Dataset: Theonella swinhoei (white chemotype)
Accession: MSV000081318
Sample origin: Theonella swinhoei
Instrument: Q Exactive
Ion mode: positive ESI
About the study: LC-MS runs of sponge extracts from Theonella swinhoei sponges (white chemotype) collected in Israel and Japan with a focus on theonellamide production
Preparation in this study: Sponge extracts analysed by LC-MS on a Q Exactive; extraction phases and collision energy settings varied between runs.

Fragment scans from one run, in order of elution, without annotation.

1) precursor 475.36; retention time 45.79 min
117.0913,6
133.0860,33
177.1119,6
227.2001,15
305.1297,22
306.1335,5
361.1922,62
362.1955,23
411.3618,100
412.3649,34

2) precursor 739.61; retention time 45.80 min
175.1331,10
213.1848,6
227.2005,20
228.2036,4
233.1744,6
341.3044,5
342.3085,5
381.2971,100
382.3006,24
383.3036,3

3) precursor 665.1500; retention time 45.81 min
149.0233,14
157.1223,37
171.1380,16
175.1329,100
199.1693,14
227.2005,28
233.1745,45
255.2314,23
291.2160,11
359.0278,23

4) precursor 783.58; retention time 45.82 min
175.1330,36
233.1745,18
301.1401,12
341.3039,13
361.1924,46
393.2969,100
394.3003,25
411.3616,81
412.3654,19
413.2656,44

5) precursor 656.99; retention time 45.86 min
149.0234,13
157.1223,39
175.1329,100
176.1364,11
227.2004,31
233.1746,48
291.2164,11
307.2629,10
341.3037,10
563.3768,9

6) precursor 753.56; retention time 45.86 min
157.1223,5
175.1329,16
227.2004,100
228.2038,11
233.1746,8
307.2631,3
341.2360,3
393.2972,14
394.3002,4
679.4592,2

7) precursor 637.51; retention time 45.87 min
149.0233,5
171.1379,74
172.1413,10
175.1329,11
199.1692,28
227.2004,31
228.2039,5
233.1747,5
255.2316,100
256.2349,20

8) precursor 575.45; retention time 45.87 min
157.1224,4
175.1330,8
199.1693,92
200.1726,13
227.2004,100
228.2038,16
233.1740,3
341.2368,3
381.2055,7
531.2560,8

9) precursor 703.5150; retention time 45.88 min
149.0234,100
150.0267,26
175.1329,25
223.0636,16
285.0093,41
299.0615,35
312.3257,52
355.0695,41
356.0703,16
359.0280,43

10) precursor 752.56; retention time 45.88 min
157.1223,7
175.1330,19
199.1693,4
227.2004,100
233.1745,9
255.2318,5
307.2632,3
341.3033,3
393.2973,20
394.3008,6

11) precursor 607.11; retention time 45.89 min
133.0861,29
149.0232,18
157.1223,48
171.1376,14
175.1329,100
176.1364,11
227.2001,20
233.1744,36
307.2637,12
310.3100,12

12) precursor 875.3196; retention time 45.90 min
219.1018,51
233.1744,100
259.1693,95
299.0610,42
307.2628,80
341.3041,60
357.2094,42
377.1867,63
433.2486,46
443.2709,52

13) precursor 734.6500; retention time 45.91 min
157.1223,3
175.1328,9
233.1745,4
249.2575,4
267.2679,23
268.2712,5
285.2785,8
341.3046,100
342.3079,25
343.3109,3

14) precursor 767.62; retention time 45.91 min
167.0339,100
168.0374,12
175.1329,18
227.2003,8
233.1749,8
307.2618,6
311.2945,13
341.3043,21
416.1472,10
457.2647,9

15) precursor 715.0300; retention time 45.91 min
149.0233,100
157.1223,31
167.0340,12
175.1329,71
227.2004,49
233.1745,34
291.2165,9
307.2631,13
341.3045,56
342.1960,9

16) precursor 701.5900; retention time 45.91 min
149.0233,100
150.0266,10
167.0339,9
175.1329,9
233.1745,4
285.0093,9
299.0614,8
312.3257,10
355.0694,10
359.0279,10

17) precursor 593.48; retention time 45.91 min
175.1329,5
199.1692,88
200.1725,15
227.2004,100
228.2038,17
239.0943,5
285.0093,15
299.0610,10
355.0690,8
531.2562,8

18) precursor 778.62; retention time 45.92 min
167.0339,100
171.1379,17
175.1329,51
184.0732,30
227.2005,13
233.1749,27
241.1796,22
255.2315,12
259.1895,15
307.2629,28

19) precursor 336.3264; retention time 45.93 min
57.0707,41
67.0550,41
69.0706,85
81.0705,88
83.0861,81
95.0860,100
97.1017,67
100.0761,80
109.0764,45
109.1015,63

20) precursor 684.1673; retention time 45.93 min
149.0233,39
157.1223,38
175.1329,100
233.1746,47
285.0092,28
299.0613,23
310.3102,20
341.3046,33
355.0697,21
359.0280,51

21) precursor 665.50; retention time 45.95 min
149.0234,12
157.1223,42
175.1329,100
199.1690,11
227.2004,26
233.1744,45
255.2312,13
291.2159,12
307.2628,13
359.0278,30

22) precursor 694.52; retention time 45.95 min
149.0233,23
157.1224,27
159.1381,9
175.1330,76
227.2004,100
228.2039,16
233.1746,37
291.2159,9
307.2629,11
341.3056,9

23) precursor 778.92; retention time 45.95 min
167.0339,100
171.1381,15
175.1331,41
184.0734,18
227.2006,16
233.1746,18
241.1794,21
259.1905,16
307.2638,21
355.2835,17

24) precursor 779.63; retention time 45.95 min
167.0339,47
171.1379,9
175.1329,100
227.2005,9
233.1745,53
291.2156,12
307.2632,17
621.4176,10
679.4643,9
737.5013,12

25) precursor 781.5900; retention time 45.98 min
167.0340,11
175.1329,60
227.2004,9
233.1746,27
301.1406,11
307.2627,11
361.1924,41
393.2971,100
413.2658,49
417.2554,15

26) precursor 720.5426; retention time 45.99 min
149.0234,100
157.1224,33
175.1329,95
213.1849,41
227.2004,57
233.1746,49
307.2631,16
341.3047,36
342.3080,26
413.2661,55

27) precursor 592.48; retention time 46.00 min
149.0234,2
157.1225,2
175.1329,5
199.1692,92
200.1725,12
227.2004,100
228.2038,16
233.1750,2
285.0095,4
531.2565,6

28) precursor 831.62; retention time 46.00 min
175.1330,49
219.1743,20
233.1745,28
307.2630,21
361.1923,19
407.3309,100
408.3342,23
411.3620,28
413.2659,32
441.2971,35

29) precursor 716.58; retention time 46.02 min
149.0234,100
157.1223,19
167.0340,12
175.1330,52
227.2004,47
233.1746,27
267.2683,10
307.2633,11
341.3047,91
342.3083,16

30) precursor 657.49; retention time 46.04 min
149.0235,9
157.1223,39
159.1379,9
175.1329,100
176.1365,10
227.2005,30
233.1747,47
291.2166,10
307.2631,13
563.3762,8

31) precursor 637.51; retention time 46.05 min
149.0232,4
157.1223,3
171.1379,74
172.1413,9
175.1328,7
199.1692,7
227.2004,7
233.1745,3
255.2316,100
256.2350,20

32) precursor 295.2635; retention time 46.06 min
57.0707,45
67.0550,31
69.0706,100
71.0863,34
81.0705,65
83.0861,60
95.0860,77
97.1016,53
109.1015,47
121.1014,31

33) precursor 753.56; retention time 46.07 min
157.1223,16
175.1329,41
227.2003,100
228.2037,11
233.1744,21
307.2625,9
393.2967,13
447.2927,5
505.3349,6
679.4626,5

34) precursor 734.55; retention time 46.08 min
157.1223,8
175.1329,23
233.1746,10
255.2315,4
267.2679,23
268.2714,5
285.2785,8
307.2633,4
341.3046,100
342.3079,25

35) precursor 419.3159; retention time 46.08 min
57.0707,34
71.0863,69
72.0896,4
85.1018,35
86.1051,3
89.0602,2
121.0651,2
149.0234,100
150.0267,9
167.0341,2

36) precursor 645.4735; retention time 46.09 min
149.0234,21
157.1224,36
175.1329,100
233.1746,43
291.2169,10
307.2625,18
447.2928,10
563.3774,11
621.4178,12
643.4665,27

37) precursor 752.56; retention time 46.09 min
157.1224,29
167.0340,12
175.1330,72
197.1538,10
227.2005,100
233.1745,35
255.2319,20
307.2626,13
393.2970,31
394.3005,10

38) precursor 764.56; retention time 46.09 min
167.0339,100
175.1330,40
227.2003,21
233.1746,21
307.2628,21
311.2941,36
341.3052,14
393.2969,32
416.1468,17
457.2645,12

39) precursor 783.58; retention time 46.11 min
175.1329,27
233.1746,13
301.1408,12
307.2628,9
361.1923,15
393.2972,100
394.3004,26
411.3619,21
413.2658,46
414.2693,14

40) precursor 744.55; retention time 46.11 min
157.1223,38
175.1330,100
219.1743,28
227.2004,26
233.1747,48
299.0614,32
307.2629,28
341.3045,28
355.0694,33
359.0280,48

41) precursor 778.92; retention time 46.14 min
167.0338,63
171.1378,24
175.1329,100
184.0734,27
227.2004,14
233.1746,58
241.1794,14
307.2628,35
679.4594,14
737.5019,15

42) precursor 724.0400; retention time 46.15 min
157.1223,40
171.1379,18
175.1329,100
199.1692,34
227.2004,52
233.1746,46
255.2318,25
307.2631,19
311.2940,25
413.2662,20

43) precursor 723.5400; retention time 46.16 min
157.1222,42
171.1377,25
175.1328,100
199.1692,58
227.2003,78
233.1743,40
255.2311,30
307.2626,18
311.2940,28
413.2652,23

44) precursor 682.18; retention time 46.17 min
157.1224,34
171.1380,23
175.1329,100
199.1693,27
227.2005,35
233.1746,54
255.2317,30
283.2629,16
356.2115,15
679.4594,22

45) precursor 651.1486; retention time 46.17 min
149.0234,19
157.1223,43
159.1383,9
171.1380,14
175.1329,100
176.1364,10
227.2004,27
233.1746,45
291.2163,10
307.2637,16

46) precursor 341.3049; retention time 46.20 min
57.0344,15
57.0708,73
69.0707,100
71.0863,70
81.0705,28
83.0861,20
85.1018,42
95.0861,35
97.1017,19
109.1016,17

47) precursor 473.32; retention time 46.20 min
102.1281,5
115.0757,3
117.0912,5
249.0672,4
305.1299,29
306.1329,6
361.1923,100
362.1955,26
411.3618,37
417.2551,9

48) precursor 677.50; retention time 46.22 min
149.0233,16
157.1223,40
159.1381,9
175.1329,100
176.1364,10
213.1848,26
227.2004,41
233.1746,51
291.2130,10
307.2627,18

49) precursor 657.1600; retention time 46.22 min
149.0233,14
157.1222,40
159.1382,9
175.1328,100
176.1369,7
227.2002,37
233.1743,45
291.2164,9
307.2621,13
309.2265,7

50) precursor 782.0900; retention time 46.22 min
175.1329,36
227.2002,8
233.1744,18
269.2467,8
301.1406,12
307.2629,13
361.1917,16
393.2967,100
394.3001,10
413.2656,50

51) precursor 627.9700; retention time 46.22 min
175.1328,50
223.0634,20
227.2003,100
228.2037,16
233.1744,23
285.0092,31
299.0612,24
355.0695,59
356.0699,21
359.0279,20

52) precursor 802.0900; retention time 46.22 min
167.0338,22
168.0373,6
175.1329,11
189.0159,4
233.1746,5
301.1407,27
307.2629,5
357.2083,7
413.2658,100
414.2690,12

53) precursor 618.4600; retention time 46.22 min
130.1591,14
133.0859,6
157.1222,16
171.1379,68
175.1328,35
199.1691,8
227.2002,12
233.1742,17
255.2315,100
256.2348,13

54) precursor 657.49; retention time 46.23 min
149.0232,11
157.1223,41
175.1329,100
176.1361,10
227.2004,40
233.1747,46
291.2159,10
307.2625,14
505.3339,10
621.4174,9

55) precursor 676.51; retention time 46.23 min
149.0234,18
157.1223,39
159.1380,10
175.1329,100
176.1364,10
213.1848,25
227.2003,41
233.1745,47
291.2143,10
307.2625,14

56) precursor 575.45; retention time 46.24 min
157.1225,5
171.1379,21
175.1330,11
199.1692,90
200.1726,12
227.2004,100
228.2038,17
255.2315,29
381.2053,5
531.2552,7

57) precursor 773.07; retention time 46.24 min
175.1329,65
184.0732,13
233.1746,31
301.1407,27
307.2626,36
308.2661,10
341.3047,13
383.2036,11
413.2657,100
414.2690,34

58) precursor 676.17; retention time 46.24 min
149.0233,23
157.1222,42
175.1329,100
176.1363,11
213.1847,27
227.2004,44
228.2038,10
233.1745,43
291.2142,10
307.2628,15

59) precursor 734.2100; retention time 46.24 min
157.1223,18
175.1328,48
233.1745,23
255.2316,8
267.2678,23
285.2782,8
291.2158,5
307.2627,8
341.3046,100
342.3080,24

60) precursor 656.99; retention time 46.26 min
149.0233,47
157.1222,42
159.1377,9
175.1329,100
176.1366,9
227.2003,48
233.1744,44
291.2159,11
299.0614,7
307.2632,12

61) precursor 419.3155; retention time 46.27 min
57.0707,38
71.0863,81
72.0896,5
85.1017,40
86.1049,3
89.0603,3
121.0650,3
149.0233,100
150.0267,9
167.0339,2

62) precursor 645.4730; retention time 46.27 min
149.0232,12
157.1223,41
175.1328,100
233.1744,44
307.2626,15
389.2505,11
447.2932,14
505.3341,15
563.3756,14
621.4184,16

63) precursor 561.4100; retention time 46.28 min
157.1223,48
163.1482,13
171.0988,29
173.0789,24
175.1328,100
219.2108,22
233.1744,44
237.2210,13
356.2110,16
413.2659,61

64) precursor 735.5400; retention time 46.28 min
227.2003,7
233.1745,22
255.2314,6
267.2679,23
268.2713,5
285.2785,7
291.2160,6
307.2629,11
341.3046,100
342.3080,27

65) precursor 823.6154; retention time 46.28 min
59.0499,11
71.0862,2
81.0703,1
85.1019,1
87.0448,2
95.0859,2
109.1014,1
117.0912,2
227.2003,100
228.2037,15

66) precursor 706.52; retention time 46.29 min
149.0234,24
157.1222,38
175.1328,100
227.2003,43
233.1744,49
285.0090,23
299.0612,25
307.2629,22
357.0677,23
361.0260,24

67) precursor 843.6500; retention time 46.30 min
227.2004,100
228.2036,47
229.2063,6

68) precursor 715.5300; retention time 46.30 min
149.0233,72
157.1223,36
175.1329,100
227.2004,81
228.2040,15
233.1747,49
307.2627,16
341.3043,33
343.1935,15
715.5338,52

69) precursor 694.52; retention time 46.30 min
149.0233,7
157.1223,20
159.1381,5
175.1329,48
176.1363,5
213.1848,23
227.2004,100
228.2039,16
233.1746,26
291.2164,6

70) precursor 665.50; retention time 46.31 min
149.0231,18
157.1222,45
175.1328,100
176.1361,11
199.1693,11
227.2002,27
233.1744,44
255.2315,11
307.2629,13
359.0279,35

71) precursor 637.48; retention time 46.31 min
149.0233,25
157.1222,22
171.1379,72
172.1413,9
175.1328,54
199.1692,24
227.2004,27
233.1744,24
255.2316,100
256.2351,22

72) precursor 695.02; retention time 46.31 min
149.0234,9
157.1223,19
175.1329,46
176.1363,5
213.1848,22
227.2004,100
228.2036,18
233.1746,23
291.2160,5
307.2631,6

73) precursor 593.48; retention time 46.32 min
171.1379,31
172.1412,4
175.1329,4
199.1692,95
200.1725,13
227.2004,100
228.2038,18
255.2316,44
256.2351,9
285.0094,4

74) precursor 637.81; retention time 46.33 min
149.0233,49
157.1223,26
171.1018,18
171.1379,73
175.1329,61
199.1692,27
227.2004,31
233.1747,27
255.2316,100
256.2350,20

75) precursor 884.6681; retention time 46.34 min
71.0862,3
81.0705,3
89.0602,5
95.0860,4
199.1692,44
200.1723,6
227.2003,100
228.2038,16
255.2315,41
256.2350,8

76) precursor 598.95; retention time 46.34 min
133.0859,2
149.0232,5
157.1222,5
175.1328,10
227.2003,1
233.1746,4
299.0612,3
300.0615,2
301.0594,1
597.4334,100

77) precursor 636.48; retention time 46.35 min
149.0233,40
157.1223,34
171.1018,14
171.1379,74
175.1329,80
199.1691,34
227.2004,41
233.1745,36
255.2316,100
256.2351,17

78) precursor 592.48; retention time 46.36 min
171.1380,32
172.1413,4
175.1330,3
199.1693,91
200.1727,12
227.2005,100
228.2038,17
255.2317,44
256.2349,8
531.2580,3

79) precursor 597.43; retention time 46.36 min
133.0860,3
149.0234,6
157.1223,5
175.1329,13
227.2003,3
233.1745,5
285.0090,3
299.0616,11
300.0621,3
597.4335,100

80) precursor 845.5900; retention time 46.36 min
175.1329,5
227.2005,44
228.2038,35
229.2064,13
230.2092,3
233.1745,3
307.2632,3
411.3612,1
412.3597,1
845.5955,100

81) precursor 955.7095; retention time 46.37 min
149.0233,54
171.1378,59
175.1329,50
227.2002,34
309.2785,40
416.1466,54
429.2328,90
531.2562,78
532.2597,100
533.2587,45

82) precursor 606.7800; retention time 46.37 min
133.0860,24
149.0233,13
157.1223,44
159.1380,10
175.1329,100
176.1362,12
227.2002,14
233.1745,40
291.2161,8
307.2627,10

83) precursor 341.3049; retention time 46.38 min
57.0344,16
57.0707,71
69.0706,100
71.0863,71
81.0705,27
83.0862,25
85.1018,38
95.0860,40
97.1016,19
109.1015,17

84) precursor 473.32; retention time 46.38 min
102.1281,3
115.0757,4
117.0913,6
249.0671,4
305.1298,27
306.1328,5
361.1923,100
362.1955,26
411.3618,52
417.2548,10

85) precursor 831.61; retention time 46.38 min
175.1329,100
233.1746,54
307.2629,33
358.1959,29
407.3313,88
408.3350,23
413.2659,68
414.2692,22
433.1829,26
441.2972,68

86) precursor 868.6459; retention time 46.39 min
149.0233,6
157.1223,5
175.1329,13
199.1692,71
200.1725,10
227.2003,100
228.2037,16
255.2316,74
256.2349,15
411.3622,6

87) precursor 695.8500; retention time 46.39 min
149.0233,11
157.1223,19
175.1328,48
213.1849,23
227.2004,100
228.2038,21
233.1746,22
307.2626,5
563.3726,5
679.4600,5

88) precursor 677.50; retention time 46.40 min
149.0234,15
157.1223,39
175.1329,100
213.1848,25
227.2004,36
233.1746,43
307.2625,16
505.3337,11
563.3761,11
621.4182,11

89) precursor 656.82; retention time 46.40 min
149.0233,11
157.1223,42
159.1381,9
175.1328,100
176.1363,10
227.2003,37
233.1744,47
291.2160,11
307.2629,12
621.4169,10

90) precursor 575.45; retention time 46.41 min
171.1379,36
175.1327,8
199.1691,96
200.1725,14
227.2003,100
228.2036,17
255.2315,51
256.2349,10
381.2064,5
531.2557,9

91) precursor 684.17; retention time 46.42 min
149.0233,47
157.1223,40
175.1328,100
225.0425,15
233.1745,49
285.0092,23
299.0611,17
307.2630,15
355.0692,18
359.0280,42

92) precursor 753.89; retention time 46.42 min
157.1224,37
175.1329,100
227.2004,30
233.1747,53
291.2172,11
307.2628,31
413.2666,24
505.3343,12
679.4579,12
737.5013,11

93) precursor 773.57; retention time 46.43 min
175.1329,70
184.0732,27
233.1744,35
301.1412,24
307.2625,28
413.2658,100
414.2697,31
505.2401,16
689.3331,33
690.3365,13

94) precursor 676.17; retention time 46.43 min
149.0232,17
157.1223,38
159.1382,9
175.1329,100
176.1362,10
213.1849,23
227.2005,42
233.1745,49
291.2145,9
307.2630,12

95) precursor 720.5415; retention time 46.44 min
149.0234,26
157.1223,35
175.1329,100
233.1746,56
307.2630,18
311.2942,65
389.1606,17
390.1663,14
621.4177,14
679.4598,16

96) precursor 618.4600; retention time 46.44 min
130.1591,59
133.0859,12
157.1223,42
171.1379,20
175.1329,100
199.1690,17
227.2007,23
233.1743,45
255.2317,27
307.2638,11

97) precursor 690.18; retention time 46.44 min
149.0234,42
157.1223,35
159.1380,10
175.1329,100
176.1364,11
227.2007,9
233.1746,50
291.2163,11
307.2626,16
531.2554,8

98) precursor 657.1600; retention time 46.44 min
149.0233,12
157.1222,43
159.1381,8
175.1328,100
176.1362,9
227.2003,36
233.1745,48
291.2163,11
307.2628,15
621.4185,9

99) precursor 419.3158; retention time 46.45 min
57.0707,37
58.0740,2
71.0863,77
72.0897,4
85.1018,40
86.1050,2
121.0650,2
149.0233,100
150.0268,9
167.0341,2

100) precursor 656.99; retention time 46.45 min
149.0232,18
157.1223,40
159.1381,9
175.1329,100
176.1363,11
227.2004,36
233.1745,45
291.2160,9
307.2632,13
621.4182,7
